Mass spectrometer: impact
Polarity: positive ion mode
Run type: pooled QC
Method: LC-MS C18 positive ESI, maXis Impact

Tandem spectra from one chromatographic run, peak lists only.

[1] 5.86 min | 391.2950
m/z:
145.1044 147.1196 149.1356 159.1201 161.1353 199.1507 201.1662 213.1664 215.1823 309.2597 310.2633 337.2544 355.2651 356.2690
norm. int.:
61 18 24 15 13 26 19 18 23 100 24 23 52 13

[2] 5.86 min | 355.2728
m/z:
107.0893 109.1046 119.0880 121.1050 133.1052 135.1206 145.1037 147.1203 149.1357 161.1356 185.1355 199.1510 201.1667 309.2605
norm. int.:
30 16 23 16 22 18 94 41 47 26 17 24 17 100

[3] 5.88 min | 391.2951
m/z:
145.1040 147.1193 149.1355 159.1194 161.1351 199.1503 201.1660 213.1652 215.1819 227.1830 309.2599 310.2628 337.2545 355.2640
norm. int.:
62 22 20 16 20 23 18 20 24 13 100 23 23 48

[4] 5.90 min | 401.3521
m/z:
109.1054 121.1046 127.1141 133.1047 135.1210 147.1196 149.1353 159.1194 161.1357 175.1510 201.1675 215.1823 365.3238 383.3326
norm. int.:
43 38 35 43 61 67 41 34 71 43 38 42 44 100

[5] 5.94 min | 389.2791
m/z:
107.0895 119.0888 133.1043 145.1046 147.1195 159.1201 161.1356 199.1504 213.1647 307.2411 309.2592 325.2545 353.2497 355.2657
norm. int.:
30 29 32 85 100 34 38 39 33 29 69 95 37 63

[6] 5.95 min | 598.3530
m/z:
146.0627 162.0578 163.0591 190.0526 191.0564 208.0630 209.0660 227.1448 245.1550 337.2546 338.2579 355.2644 356.2682 462.2659
norm. int.:
51 98 10 72 8 100 12 6 5 14 5 82 19 13

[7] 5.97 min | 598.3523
m/z:
146.0624 162.0577 163.0609 190.0525 191.0564 208.0631 209.0659 245.1546 319.2446 337.2536 355.2645 356.2689 462.2669 463.2709
norm. int.:
31 98 9 69 7 100 14 5 5 9 75 18 11 5

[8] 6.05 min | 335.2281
m/z:
105.0739 119.0869 123.0866 149.1368 151.0779 152.0808 177.0941 191.1098 205.1245
norm. int.:
5 6 5 7 100 7 7 24 4

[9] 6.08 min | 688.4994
m/z:
103.0788 117.0939 131.0734 132.0764 175.1360 189.1145 247.1589 621.4204
norm. int.:
16 9 100 10 7 14 6 6

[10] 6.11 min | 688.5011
m/z:
103.0788 117.0934 131.0733 132.0763 175.1347 189.1155 247.1554 621.4187
norm. int.:
17 7 100 10 8 17 5 10

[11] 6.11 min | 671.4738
m/z:
103.0797 117.0958 131.0734 132.0777 189.1155 668.4833
norm. int.:
21 9 100 13 7 5

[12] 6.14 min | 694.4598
m/z:
131.0741 180.1059 301.1435 357.2791 621.4194 622.4256
norm. int.:
6 7 4 13 100 25

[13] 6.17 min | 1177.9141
m/z:
339.2697 357.2803 358.2835 375.2906 376.2939 785.5931 786.5964
norm. int.:
5 100 25 19 5 15 8

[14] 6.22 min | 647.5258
m/z:
95.0904 109.1055 123.1199 135.1204 137.1358 243.2136 261.2234 262.2281 279.2329 280.2377 297.2430 298.2496 315.2574 357.2785
norm. int.:
6 5 5 4 5 9 21 5 100 26 31 6 4 5

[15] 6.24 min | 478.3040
m/z:
135.1198 149.0983 150.1009 175.1136 189.1301 203.1447 306.2807 307.2838 339.2700
norm. int.:
5 30 4 9 18 5 100 25 4

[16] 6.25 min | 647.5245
m/z:
95.0906 109.1044 123.1202 135.1192 243.2132 261.2233 262.2264 279.2338 280.2366 297.2447
norm. int.:
5 7 6 5 6 19 5 100 23 29

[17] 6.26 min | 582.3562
m/z:
146.0629 147.0658 174.0575 175.0601 192.0681 193.0715 245.1558 355.2645 356.2681
norm. int.:
100 9 67 7 94 12 5 69 23

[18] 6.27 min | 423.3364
m/z:
109.1046 121.1035 135.1193 149.0987 149.1336 150.1013 189.1290 203.1461
norm. int.:
4 5 4 100 5 12 11 7

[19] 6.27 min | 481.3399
m/z:
107.0893 121.1054 149.0992 161.1362 175.1527 184.0739 191.1096 201.1652 306.2368 306.2808 307.2816 315.2337 397.2715 479.2713
norm. int.:
6 6 29 7 7 23 6 6 8 100 45 6 8 6

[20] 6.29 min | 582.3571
m/z:
146.0626 147.0661 174.0574 175.0612 192.0679 193.0714 245.1557 355.2643 356.2678
norm. int.:
100 8 63 9 89 11 6 69 20

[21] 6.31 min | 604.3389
m/z:
146.0643 174.0589 192.0667 193.0720 214.0496 215.0529 266.0374 355.2639 356.2664 413.2675 414.2701
norm. int.:
4 5 9 6 100 13 5 7 5 41 10

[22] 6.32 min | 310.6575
m/z:
119.0903 123.0471 145.1051 186.0262 202.0201 204.0357 220.0299 222.0457 230.0137 238.0385 240.0554 248.0261 266.0365 284.0455
norm. int.:
12 22 17 18 22 21 33 23 26 35 21 46 100 14

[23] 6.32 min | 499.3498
m/z:
107.0890 131.0761 149.0992 149.1373 161.1368 163.1545 333.2425 461.2848 479.3102 496.2853 496.3217 497.3226 497.8029
norm. int.:
7 7 5 4 5 4 25 4 4 5 4 100 8

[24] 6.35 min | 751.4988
m/z:
131.0735 132.0777 679.4600 680.4641 681.4778
norm. int.:
34 14 100 30 12

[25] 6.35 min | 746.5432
m/z:
103.0788 117.0939 131.0730 132.0759 175.1357 189.1142 247.1550 305.1976 679.4612
norm. int.:
12 13 100 9 12 17 7 5 8

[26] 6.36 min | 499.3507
m/z:
131.0737 184.0747 259.1387 275.2000 333.2361 461.2962 461.7888 479.3130 496.3111 497.3119 497.8041
norm. int.:
8 7 6 6 10 22 6 9 11 100 38

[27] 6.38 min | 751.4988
m/z:
131.0736 132.0764 679.4606 680.4630
norm. int.:
51 16 100 52

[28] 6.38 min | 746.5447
m/z:
103.0790 117.0947 131.0734 132.0769 175.1355 189.1140 247.1559 305.1998 679.4617
norm. int.:
12 10 100 6 6 16 8 5 7

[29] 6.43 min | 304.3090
m/z:
91.0579 92.0611 212.2394 213.2423
norm. int.:
95 7 100 13

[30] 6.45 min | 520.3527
m/z:
86.1004 104.1104 125.0027 184.0756 185.0789
norm. int.:
5 23 6 100 7

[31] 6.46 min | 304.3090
m/z:
91.0579 92.0608 212.2395 213.2422
norm. int.:
100 6 92 14

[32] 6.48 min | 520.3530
m/z:
86.1007 104.1104 125.0026 184.0759 185.0787
norm. int.:
5 26 8 100 7

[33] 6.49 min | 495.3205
m/z:
133.1051 149.0996 165.0956 179.0756 188.1457 222.1293 223.1333 258.1192 327.1966 335.2156 336.2195 411.2530 412.2613 493.3052
norm. int.:
29 35 47 30 96 100 66 32 28 76 29 38 32 28

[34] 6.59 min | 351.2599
m/z:
135.1211 138.0681 179.0355 321.1749 325.2061 349.2393
norm. int.:
16 17 19 17 57 100

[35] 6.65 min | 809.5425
m/z:
103.0802 117.0943 131.0738 132.0792 351.2555 483.3068 737.5012 738.5106
norm. int.:
17 14 100 29 14 33 73 32

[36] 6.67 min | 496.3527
m/z:
86.1007 104.1102 125.0032 184.0757 185.0784 313.2740
norm. int.:
4 25 8 100 6 5

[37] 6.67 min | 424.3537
m/z:
85.0329 95.0887 105.0740 119.0887 133.1032 144.1046 147.1198 149.0990 149.1341 151.0798 175.1517 189.1672 335.1908 353.2028
norm. int.:
100 15 11 11 18 23 18 25 14 16 12 14 23 26

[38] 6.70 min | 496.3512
m/z:
104.1108 125.0023 184.0757 185.0761 313.2776
norm. int.:
28 10 100 6 4

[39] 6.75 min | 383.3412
m/z:
107.0890 109.1039 121.1038 131.0889 133.1044 135.1197 145.1040 147.1196 157.1042 159.1198 161.1350 173.1361 199.1511 365.3222
norm. int.:
32 32 34 37 52 31 100 66 93 91 43 37 35 52

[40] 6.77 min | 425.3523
m/z:
109.1061 121.1027 135.1197 145.1033 147.1201 149.0990 150.1019 159.1208 175.1156 189.1293 203.1449 309.2591 310.2621 355.2605
norm. int.:
6 6 6 12 9 100 10 8 10 28 12 27 8 9

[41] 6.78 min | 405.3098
m/z:
135.1202 145.1042 147.1196 149.1349 199.1499 201.1653 213.1649 215.1820 227.1825 309.2599 310.2640 337.2547 355.2647 369.2816
norm. int.:
18 68 30 22 32 25 27 28 23 100 21 32 62 27

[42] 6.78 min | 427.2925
m/z:
107.0876 123.1199 133.1035 149.0992 150.1024 165.0929 174.1080 175.1129 189.1298 190.1335 203.1448 337.2073 424.3409 425.3414
norm. int.:
6 5 11 100 11 5 5 16 39 7 13 8 5 7

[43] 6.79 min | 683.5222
m/z:
279.2352 353.1808 680.4472 681.4242 681.4840
norm. int.:
70 53 68 52 100

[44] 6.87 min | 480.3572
m/z:
86.0995 95.0906 104.1098 125.0021 165.0931 166.0970 181.0291 184.0762 191.1087 205.1232 231.1382 240.1013 356.1510 425.3436
norm. int.:
20 19 76 45 100 20 18 97 23 21 26 22 19 19

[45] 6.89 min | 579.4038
m/z:
135.1196 141.0208 147.1194 159.0305 187.1503 201.1660 241.1971 255.2127 259.2070 367.3374 368.3404 385.3483 386.3502 577.3606
norm. int.:
9 44 8 11 8 8 21 18 13 100 32 58 19 9

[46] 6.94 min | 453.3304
m/z:
81.0745 95.0886 109.1051 115.0397 119.0878 133.1062 135.1225 137.0635 153.1317 165.0948 177.0938 337.2067 361.2753 417.3375
norm. int.:
13 11 10 100 10 10 9 17 9 14 9 7 13 9

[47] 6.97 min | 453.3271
m/z:
95.0894 115.0404 135.0847 135.1187 137.0614 149.0971 151.0789 165.0948 175.1183 175.1566 177.0985 205.1252 317.2460 318.2520
norm. int.:
30 89 24 46 56 24 46 30 26 24 23 33 100 42

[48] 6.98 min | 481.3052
m/z:
109.1041 133.1055 149.0986 165.0941 187.0404 189.1259 197.0819 205.1255 224.0962 236.0721 317.2481 318.2469 425.3414 479.2946
norm. int.:
23 12 31 77 52 13 13 13 50 15 100 31 23 20

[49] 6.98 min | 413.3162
m/z:
107.0901 121.0667 123.1216 133.1044 135.1219 137.0628 138.0661 147.1183 151.0776 163.0772 177.0938 187.1482 189.0962 191.1098
norm. int.:
10 8 9 7 11 100 13 10 12 14 63 6 7 30

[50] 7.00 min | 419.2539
m/z:
95.0882 109.1048 135.1194 147.1199 151.1134 154.0671 182.0603 197.0830 198.0856 219.1027 231.1026 235.0967 237.1161 401.2324
norm. int.:
9 9 7 13 10 10 10 100 13 9 18 12 7 9

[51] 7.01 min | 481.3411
m/z:
107.0869 123.0890 149.1001 165.0937 177.0937 187.0383 203.1092 224.0939 231.1390 280.1628 315.2284 317.2458 425.3387 479.2821
norm. int.:
19 18 72 100 30 36 20 73 22 19 29 95 31 19

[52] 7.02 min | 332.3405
m/z:
91.0582 92.0626 240.2714 241.2744
norm. int.:
93 8 100 17

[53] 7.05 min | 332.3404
m/z:
91.0581 92.0609 240.2706 241.2741
norm. int.:
86 7 100 13

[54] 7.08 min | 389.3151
m/z:
107.0889 109.1045 121.1043 133.1043 135.1198 147.1195 149.1350 161.1349 163.1513 175.1503 201.1652 215.1821 371.2959 372.2984
norm. int.:
26 31 38 45 47 56 47 46 30 38 26 34 100 26

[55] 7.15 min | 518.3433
m/z:
87.0461 103.0430 117.0936 157.1269 175.1333 515.3286 515.3771 516.3719
norm. int.:
58 45 100 41 38 46 48 53

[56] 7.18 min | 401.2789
m/z:
95.0887 123.0839 135.1200 150.0707 151.0788 152.0824 177.0925 191.1098 192.1132 205.1253
norm. int.:
4 4 6 4 100 8 8 32 5 15

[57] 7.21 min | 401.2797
m/z:
95.0896 107.0883 109.1039 121.1047 133.1021 147.1199 151.0781 152.0808 161.1342 177.0942 191.1102 205.1231
norm. int.:
6 9 4 6 4 7 100 7 5 6 31 12

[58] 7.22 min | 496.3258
m/z:
86.1021 98.9859 155.0149 157.1080 161.1379 467.3082
norm. int.:
26 44 100 26 24 42

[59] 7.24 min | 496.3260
m/z:
116.0738 149.1337 155.0149 390.2154 467.8040
norm. int.:
38 38 100 34 34

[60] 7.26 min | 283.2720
m/z:
69.0745 81.0742 83.0896 93.0737 95.0889 97.0679 97.1045 107.0887 109.1042 121.1043 135.1194 149.1350 163.1505 281.2488
norm. int.:
36 45 72 61 68 47 51 87 45 77 100 68 37 67
